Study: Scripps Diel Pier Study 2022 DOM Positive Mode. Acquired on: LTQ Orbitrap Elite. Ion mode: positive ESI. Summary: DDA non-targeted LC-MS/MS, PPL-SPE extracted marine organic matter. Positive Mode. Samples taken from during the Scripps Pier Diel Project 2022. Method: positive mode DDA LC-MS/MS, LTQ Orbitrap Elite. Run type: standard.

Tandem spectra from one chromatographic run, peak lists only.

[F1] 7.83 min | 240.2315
183.1737: 11 | 240.2311: 999

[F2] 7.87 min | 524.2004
229.1815: 999 | 230.1850: 232 | 256.2051: 281 | 257.2087: 70

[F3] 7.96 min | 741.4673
65.0025: 39 | 98.9737: 38 | 100.0093: 44 | 148.9199: 42 | 152.0371: 43 | 221.2314: 42 | 248.1408: 45 | 271.2443: 43 | 438.2141: 49 | 442.4598: 48 | 472.1051: 45 | 517.3721: 45 | 581.9179: 60 | 652.8004: 44 | 681.4564: 156 | 741.4653: 999

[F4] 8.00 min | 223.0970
165.0700: 61 | 169.0638: 95 | 179.0477: 86 | 187.0535: 124 | 189.0692: 149 | 193.0643: 254 | 195.0806: 52 | 195.1161: 45 | 198.0455: 70 | 199.0538: 74 | 203.0483: 507 | 211.0530: 219 | 213.0696: 78 | 215.0506: 41 | 217.0640: 999 | 221.0586: 74

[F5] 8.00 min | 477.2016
52.9216: 98 | 53.0226: 66 | 53.0267: 41 | 53.0331: 114 | 81.0692: 40 | 89.0415: 86 | 95.0849: 61 | 105.0687: 38 | 107.0846: 47 | 109.1003: 39 | 112.1116: 58 | 119.0844: 54 | 121.1004: 37 | 123.0796: 42 | 133.1003: 53 | 145.1012: 80 | 147.0797: 42 | 147.1161: 73 | 156.1012: 38 | 159.1159: 47 | 187.1105: 38 | 189.1257: 67 | 197.1164: 48 | 237.1653: 43 | 248.1647: 74 | 249.1685: 61 | 250.1769: 51 | 271.0705: 80 | 288.1942: 77 | 444.2746: 57 | 445.1817: 63 | 445.2779: 67 | 459.1973: 45 | 459.2386: 41 | 459.2925: 47 | 477.2029: 999

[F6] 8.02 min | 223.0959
137.0594: 34 | 149.0169: 40 | 149.0953: 59 | 163.1106: 61 | 165.0693: 60 | 169.0636: 94 | 179.0484: 77 | 181.0990: 95 | 187.0536: 122 | 189.0688: 152 | 191.1060: 48 | 193.0640: 244 | 195.0800: 91 | 195.1159: 161 | 198.0456: 88 | 199.0527: 75 | 203.0483: 449 | 205.1015: 33 | 208.0872: 105 | 208.1233: 68 | 211.0537: 187 | 213.0689: 75 | 217.0639: 999 | 221.0591: 75

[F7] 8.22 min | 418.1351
68.9141: 37 | 96.9606: 37 | 98.9101: 34 | 144.1016: 118 | 144.9412: 44 | 180.0484: 44 | 236.1486: 999 | 299.2001: 40 | 357.1722: 47 | 371.0907: 38 | 373.1976: 39 | 385.1651: 55 | 400.2371: 40 | 400.3063: 470 | 408.0019: 125 | 418.1292: 90

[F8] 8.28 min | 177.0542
149.0956: 999

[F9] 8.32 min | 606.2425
95.0852: 5 | 107.0852: 6 | 121.1006: 6 | 128.0699: 36 | 129.0734: 7 | 133.1006: 7 | 137.0957: 6 | 145.0999: 6 | 149.0957: 7 | 159.1172: 5 | 229.1815: 85 | 230.1847: 17 | 256.2048: 48 | 257.2082: 10 | 352.2994: 10 | 434.3382: 18 | 435.3449: 9 | 478.3297: 212 | 479.3333: 76 | 480.3371: 8 | 504.3289: 6 | 505.3321: 21 | 537.3740: 6 | 555.3847: 34 | 562.2513: 11 | 572.3909: 14 | 573.2828: 7 | 573.3143: 5 | 573.3953: 255 | 574.3986: 66 | 575.4041: 10 | 606.2411: 999

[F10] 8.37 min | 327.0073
77.9444: 178 | 93.1178: 205 | 124.0570: 192 | 145.0993: 316 | 186.1483: 355 | 191.0690: 209 | 211.1112: 275 | 213.0903: 173 | 227.1046: 198 | 249.1268: 359 | 253.1207: 515 | 253.1570: 462 | 257.1506: 191 | 266.1242: 187 | 267.0997: 389 | 267.1377: 999 | 267.1732: 451 | 269.1180: 227 | 273.3216: 173 | 281.1534: 761 | 281.1800: 204 | 295.0949: 195 | 295.1315: 489 | 295.1688: 388 | 299.1382: 293 | 299.1639: 435 | 309.1470: 607 | 309.1832: 417 | 311.1417: 274 | 312.1499: 218

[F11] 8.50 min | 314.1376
313.0025: 13 | 313.1000: 289 | 314.0135: 291 | 314.1047: 182 | 314.1600: 7 | 314.2852: 29 | 314.3401: 999

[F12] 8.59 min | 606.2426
151.8069: 8 | 156.9168: 7 | 214.1565: 17 | 216.1738: 19 | 217.1778: 11 | 228.1738: 15 | 229.1816: 246 | 230.1852: 157 | 231.1887: 8 | 242.1894: 9 | 256.2048: 177 | 257.2083: 140 | 258.2122: 14 | 285.2446: 9 | 338.2842: 8 | 339.2867: 20 | 340.2989: 8 | 352.2993: 18 | 353.3015: 36 | 354.3102: 10 | 420.3272: 8 | 421.3282: 14 | 434.3415: 34 | 435.3440: 82 | 436.3507: 34 | 464.3155: 14 | 465.3167: 30 | 478.3293: 40 | 479.3345: 137 | 480.3407: 108 | 481.3441: 10 | 490.3158: 10 | 562.2536: 45 | 563.2549: 99 | 564.2590: 19 | 606.2410: 999

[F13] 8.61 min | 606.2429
59.9930: 17 | 137.0923: 17 | 141.8711: 19 | 150.8103: 21 | 166.8688: 20 | 193.8912: 18 | 229.1815: 108 | 256.2050: 81 | 341.9690: 19 | 478.3338: 44 | 479.3409: 46 | 480.6655: 19 | 562.2565: 44 | 589.3419: 23 | 601.3945: 20 | 606.2404: 999

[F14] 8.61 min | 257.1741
197.1315: 691 | 199.1109: 999 | 233.0371: 597 | 239.1430: 792

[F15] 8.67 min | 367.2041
307.1674: 8 | 349.1763: 6 | 349.2193: 7 | 367.2061: 999

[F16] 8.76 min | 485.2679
53.9123: 46 | 53.9165: 57 | 95.0856: 32 | 109.1009: 28 | 137.1328: 20 | 139.0149: 242 | 147.1168: 25 | 149.0960: 27 | 167.1061: 21 | 177.0316: 33 | 185.0455: 20 | 201.0343: 21 | 213.0513: 98 | 270.3029: 23 | 281.1895: 21 | 285.1034: 21 | 285.2411: 999 | 405.2425: 59 | 467.2809: 38 | 480.0027: 35

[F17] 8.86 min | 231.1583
157.1005: 690 | 171.0801: 387 | 171.1159: 999 | 185.1318: 388 | 189.0902: 538 | 189.1276: 450 | 199.1105: 297 | 203.0842: 310 | 203.1050: 443 | 203.1422: 598 | 207.0226: 406 | 213.1265: 579 | 216.0921: 853 | 225.0318: 342

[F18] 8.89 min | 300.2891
104.0699: 43 | 300.2885: 999

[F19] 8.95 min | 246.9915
172.9556: 249 | 187.0752: 67 | 187.1120: 93 | 193.0658: 91 | 203.0494: 117 | 205.0503: 88 | 205.1016: 67 | 213.0702: 126 | 217.0635: 221 | 219.1175: 150 | 222.0454: 199 | 223.0531: 79 | 227.0484: 999 | 229.0883: 82 | 232.0887: 107 | 232.1231: 214 | 235.0551: 113 | 237.0708: 105 | 239.0489: 77 | 241.0640: 831 | 245.0588: 319 | 246.9924: 135

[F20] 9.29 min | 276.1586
261.1258: 6 | 276.1585: 999

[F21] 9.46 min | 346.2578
59.9159: 226 | 63.0925: 212 | 81.0694: 267 | 83.9918: 195 | 109.0636: 219 | 160.8927: 220 | 161.1308: 204 | 185.0398: 326 | 194.1778: 220 | 208.0963: 531 | 219.1734: 335 | 272.1352: 353 | 272.1695: 351 | 286.1499: 494 | 286.1837: 456 | 296.1736: 364 | 300.2016: 249 | 314.1443: 484 | 314.1796: 999 | 314.2122: 412 | 328.2321: 304 | 335.9975: 509

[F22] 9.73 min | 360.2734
91.0537: 402 | 268.2989: 999 | 269.3029: 91 | 360.2768: 47

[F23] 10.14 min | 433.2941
81.0694: 34 | 83.0487: 100 | 83.0850: 25 | 93.0693: 21 | 95.0851: 54 | 97.0643: 32 | 101.0955: 28 | 107.0852: 38 | 109.1005: 39 | 119.0849: 41 | 121.1007: 44 | 124.9993: 27 | 125.0593: 102 | 133.1007: 45 | 135.0800: 21 | 135.1164: 74 | 137.0957: 23 | 143.0698: 999 | 144.0734: 32 | 145.1006: 27 | 147.1164: 35 | 149.1324: 27 | 153.0903: 23 | 159.1163: 41 | 161.1324: 34 | 163.1115: 25 | 173.1319: 36 | 175.1474: 69 | 189.1631: 22 | 199.0729: 57 | 199.1481: 41 | 201.1641: 23 | 217.1581: 22 | 273.2209: 30 | 291.2314: 35 | 433.2985: 549

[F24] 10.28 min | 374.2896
59.9457: 244 | 60.9465: 291 | 64.9762: 313 | 75.9728: 250 | 94.0733: 255 | 98.9880: 238 | 101.8743: 306 | 102.8514: 273 | 104.9801: 345 | 187.1128: 261 | 214.9361: 320 | 246.1499: 699 | 283.3056: 282 | 331.0363: 344 | 342.2109: 999 | 342.2451: 606 | 348.8187: 270 | 360.0042: 304

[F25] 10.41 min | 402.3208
53.9233: 182 | 94.8591: 179 | 94.8900: 199 | 130.8952: 199 | 143.8925: 183 | 181.8873: 222 | 186.2039: 198 | 245.9051: 199 | 352.3848: 196 | 389.8852: 203 | 402.3148: 999

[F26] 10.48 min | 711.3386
79.0362: 42 | 79.0408: 12 | 638.3055: 9 | 652.3303: 6 | 711.3355: 999

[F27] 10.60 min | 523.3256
53.9526: 145 | 54.9284: 167 | 58.0658: 330 | 60.0834: 156 | 70.9989: 168 | 71.0826: 154 | 123.8622: 174 | 189.0914: 164 | 225.1100: 270 | 239.8671: 166 | 264.0325: 170 | 267.1561: 209 | 275.2566: 175 | 279.1580: 551 | 293.1717: 315 | 307.1884: 435 | 321.2046: 448 | 341.8545: 177 | 385.1934: 169 | 424.3295: 170 | 500.5127: 167 | 507.4147: 999 | 511.1093: 196

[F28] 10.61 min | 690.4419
52.9893: 35 | 53.0266: 35 | 70.0184: 36 | 83.0539: 35 | 87.9307: 43 | 104.8459: 35 | 170.1059: 37 | 182.0182: 42 | 200.8050: 40 | 284.8785: 41 | 306.2935: 44 | 481.6736: 41 | 628.0007: 65 | 675.6013: 999 | 676.6160: 97 | 677.5928: 93 | 678.6338: 40 | 680.6031: 45

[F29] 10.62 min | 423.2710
81.0695: 15 | 95.0851: 22 | 97.1009: 17 | 101.0591: 29 | 107.0851: 16 | 109.1012: 33 | 117.0541: 32 | 119.0855: 16 | 121.1004: 29 | 123.1167: 19 | 133.1010: 22 | 135.0802: 15 | 135.1166: 22 | 145.1008: 17 | 147.1167: 17 | 149.1320: 17 | 153.0539: 17 | 159.1167: 14 | 163.1480: 14 | 169.0469: 22 | 173.0959: 16 | 173.1326: 14 | 183.0632: 18 | 295.1891: 14 | 345.2794: 20 | 349.2747: 15 | 355.2639: 14 | 359.2581: 17 | 363.2480: 15 | 363.2887: 17 | 373.2726: 28 | 373.3104: 18 | 391.2803: 17 | 405.2763: 24 | 405.3187: 15 | 423.2653: 999

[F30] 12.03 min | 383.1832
142.9378: 163 | 160.9485: 12 | 183.9640: 10 | 303.2268: 7 | 327.0765: 288 | 383.1817: 999

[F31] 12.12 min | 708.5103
55.0294: 45 | 439.2025: 53 | 495.2639: 836 | 519.3615: 21 | 551.3261: 999 | 607.3884: 380 | 663.4515: 51

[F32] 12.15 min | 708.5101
55.0296: 54 | 439.2033: 97 | 451.2291: 22 | 452.2354: 25 | 495.2648: 999 | 506.3532: 34 | 520.3623: 26 | 551.3272: 809 | 607.3885: 285 | 663.4459: 36

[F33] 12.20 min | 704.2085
66.9191: 168 | 84.1206: 218 | 91.0573: 373 | 101.1283: 240 | 169.8358: 211 | 201.7993: 206 | 218.2583: 247 | 222.9253: 194 | 223.0652: 390 | 225.0433: 297 | 282.6959: 204 | 286.9904: 247 | 299.0626: 605 | 313.7970: 247 | 355.0656: 999 | 359.0297: 460 | 373.0831: 368 | 385.1785: 363 | 465.5262: 203 | 525.3391: 198 | 551.3155: 201

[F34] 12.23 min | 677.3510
148.8345: 7 | 557.3987: 26 | 586.5429: 9 | 677.3489: 999

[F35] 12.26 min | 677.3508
557.3983: 28 | 585.5241: 7 | 586.5336: 17 | 677.3492: 999

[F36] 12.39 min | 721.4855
66.9772: 29 | 74.0468: 38 | 91.0569: 89 | 105.0726: 38 | 112.8438: 36 | 130.8277: 40 | 147.1194: 123 | 151.1116: 33 | 152.8590: 63 | 154.9750: 36 | 165.1297: 69 | 181.9761: 37 | 183.8568: 37 | 192.1541: 35 | 203.1265: 94 | 213.0097: 33 | 220.1871: 33 | 225.1095: 375 | 284.9671: 42 | 328.8655: 35 | 427.2125: 44 | 454.7572: 35 | 465.2445: 571 | 467.2226: 36 | 497.3789: 145 | 519.3635: 999 | 524.4756: 35 | 539.0857: 37 | 544.9537: 36 | 557.8732: 39 | 558.2027: 40 | 600.5598: 37 | 721.4902: 910

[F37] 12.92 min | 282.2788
281.2390: 10 | 281.2561: 13 | 281.2679: 14 | 281.2944: 601 | 282.2063: 5 | 282.2227: 18 | 282.2397: 24 | 282.2500: 14 | 282.2773: 999

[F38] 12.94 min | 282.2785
281.2392: 9 | 281.2561: 12 | 281.2684: 14 | 281.2945: 569 | 282.2229: 17 | 282.2397: 21 | 282.2508: 15 | 282.2774: 999

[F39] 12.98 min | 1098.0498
68.0378: 25 | 69.9282: 26 | 69.9611: 27 | 83.1128: 28 | 184.1038: 30 | 202.2534: 29 | 211.0570: 30 | 302.1753: 30 | 559.5144: 608 | 560.5173: 999 | 561.5201: 557 | 590.7546: 32 | 675.7186: 31 | 1064.6233: 32

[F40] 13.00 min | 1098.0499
91.1128: 21 | 104.0701: 20 | 140.8437: 21 | 141.8761: 22 | 143.1487: 37 | 231.1291: 20 | 258.3250: 21 | 263.2960: 20 | 291.3351: 26 | 366.8567: 23 | 369.1982: 20 | 559.5145: 525 | 560.5181: 999 | 561.5216: 412 | 617.6257: 23 | 647.2026: 22 | 1014.4647: 25 | 1072.4679: 26
